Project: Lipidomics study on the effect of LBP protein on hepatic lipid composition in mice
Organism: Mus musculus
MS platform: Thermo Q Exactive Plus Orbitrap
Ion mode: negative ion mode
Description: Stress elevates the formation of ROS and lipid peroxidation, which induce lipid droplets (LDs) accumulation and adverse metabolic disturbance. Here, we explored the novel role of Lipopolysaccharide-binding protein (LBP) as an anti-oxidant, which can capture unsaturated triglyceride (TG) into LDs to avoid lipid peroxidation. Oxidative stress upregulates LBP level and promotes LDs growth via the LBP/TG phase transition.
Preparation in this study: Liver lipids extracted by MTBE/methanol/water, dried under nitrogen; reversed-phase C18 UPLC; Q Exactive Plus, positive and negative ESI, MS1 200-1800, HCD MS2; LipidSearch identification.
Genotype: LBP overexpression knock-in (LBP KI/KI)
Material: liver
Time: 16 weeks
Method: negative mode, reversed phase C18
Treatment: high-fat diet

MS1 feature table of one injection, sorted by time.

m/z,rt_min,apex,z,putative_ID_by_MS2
310.9287,8.89,3.5e5,-,
452.9199,8.89,3.2e5,-,
316.7366,8.91,1.0e6,-,
318.7348,8.91,4.3e5,-,
844.5266,8.93,4.5e5,-,
776.5405,8.96,4.1e6,1,
1021.5193,8.96,7.1e5,1,
963.5336,8.96,3.4e5,-,
953.5317,8.98,2.9e6,1,
830.4906,8.98,2.0e6,1,
231.9297,8.98,1.4e6,-,
885.5442,9.00,1.8e8,1,
762.5032,9.00,4.4e7,1,
221.3860,9.00,2.0e6,2,
221.6368,9.00,1.1e6,-,
221.3930,9.00,9.2e5,-,
1649.0532,9.00,5.6e5,-,
221.6437,9.00,4.7e5,-,
826.5557,9.02,9.2e7,1,
1667.0997,9.02,1.4e6,1,
206.6387,9.02,1.1e6,-,
1608.1108,9.02,1.0e6,1,
1544.0580,9.02,8.7e5,1,
1772.0903,9.02,6.4e5,-,
206.8897,9.02,5.1e5,-,
206.6449,9.02,4.8e5,-,
767.5345,9.02,3.8e5,-,
295.2257,9.02,3.6e5,-,
894.5423,9.04,3.2e6,1,
301.5439,9.04,1.1e6,-,
911.5613,9.04,7.2e5,-,PI 40:5; C49H85O13P [M-H]-
816.5265,9.07,5.8e5,1,
962.5300,9.09,6.6e5,-,
951.2297,9.09,6.3e5,-,
852.5708,9.11,2.3e7,1,PC 38:5; C46H82NO8P [M+HCOO]-
788.5189,9.11,2.2e7,1,
920.5580,9.11,2.6e6,1,C48H84NNaO12P-
856.5057,9.11,2.4e6,1,
988.5452,9.11,8.5e5,-,
924.4928,9.11,5.9e5,-,
842.5415,9.11,3.3e5,1,
747.5137,9.16,6.4e6,1,
815.5007,9.16,3.8e5,-,
810.5241,9.18,1.7e7,1,
861.5449,9.18,5.5e6,1,
878.5114,9.18,4.1e5,1,C45H76F3NO10P-
1568.0809,9.20,3.7e5,1,
802.5557,9.23,8.7e7,1,
870.5424,9.23,6.4e6,1,
1560.1113,9.23,1.4e6,1,
792.5266,9.23,1.0e6,1,
200.6388,9.23,9.9e5,2,
932.5136,9.23,4.9e5,1,
200.8896,9.23,4.7e5,-,
200.6447,9.23,4.6e5,-,
742.5330,9.23,4.3e5,1,
1628.1000,9.23,4.2e5,1,
836.5385,9.23,3.3e5,1,PS 40:5; C46H80NO10P [M-H]-
854.5185,9.23,3.3e5,-,
938.5302,9.25,1.5e6,1,
948.4854,9.25,3.9e5,1,
860.5129,9.25,3.2e5,-,
864.5712,9.27,7.2e5,-,PC 39:6; C47H82NO8P [M+HCOO]-
1006.5176,9.27,4.0e5,1,
797.5287,9.27,3.6e5,-,C44H79O10P [M-H]-
744.5587,9.29,8.6e5,1,C41H78NO10-
749.5766,9.29,7.2e5,1,
828.5712,9.32,1.4e7,1,
896.5580,9.32,2.3e6,1,
964.5459,9.32,7.1e5,1,
738.5035,9.34,4.3e7,1,
806.4908,9.34,5.0e6,1,C42H74NNaO10P-
874.4776,9.34,1.6e6,1,
868.4609,9.34,3.7e5,1,
884.4309,9.34,3.4e5,-,
316.7366,9.36,1.2e6,-,
942.4650,9.36,5.3e5,1,
318.7348,9.36,5.3e5,-,
786.5239,9.36,5.2e5,1,PS 36:2; C42H78NO10P [M-H]-
796.4624,9.36,4.2e5,1,
764.5185,9.43,3.9e7,1,
832.5059,9.43,6.3e6,1,
900.4930,9.43,2.0e6,1,
968.4804,9.43,6.7e5,1,
894.4755,9.43,6.0e5,1,
840.5711,9.43,5.9e5,1,
822.4779,9.43,4.4e5,1,
962.4644,9.43,3.8e5,1,
773.5289,9.45,1.9e6,1,PG 36:2; C42H79O10P [M-H]-
911.5605,9.45,1.2e6,1,PI 40:5; C49H85O13P [M-H]-
887.5598,9.48,2.1e7,1,
852.5706,9.48,5.8e6,1,PC 38:5; C46H82NO8P [M+HCOO]-
955.5481,9.48,1.5e6,1,C48H85NaO15P-
920.5578,9.48,8.0e5,1,C48H84NNaO12P-
1023.5342,9.48,4.3e5,1,
828.5713,9.52,3.1e7,1,
896.5582,9.52,5.0e6,1,
964.5459,9.52,1.4e6,1,
818.5433,9.52,6.2e5,1,
1032.5321,9.52,4.6e5,1,
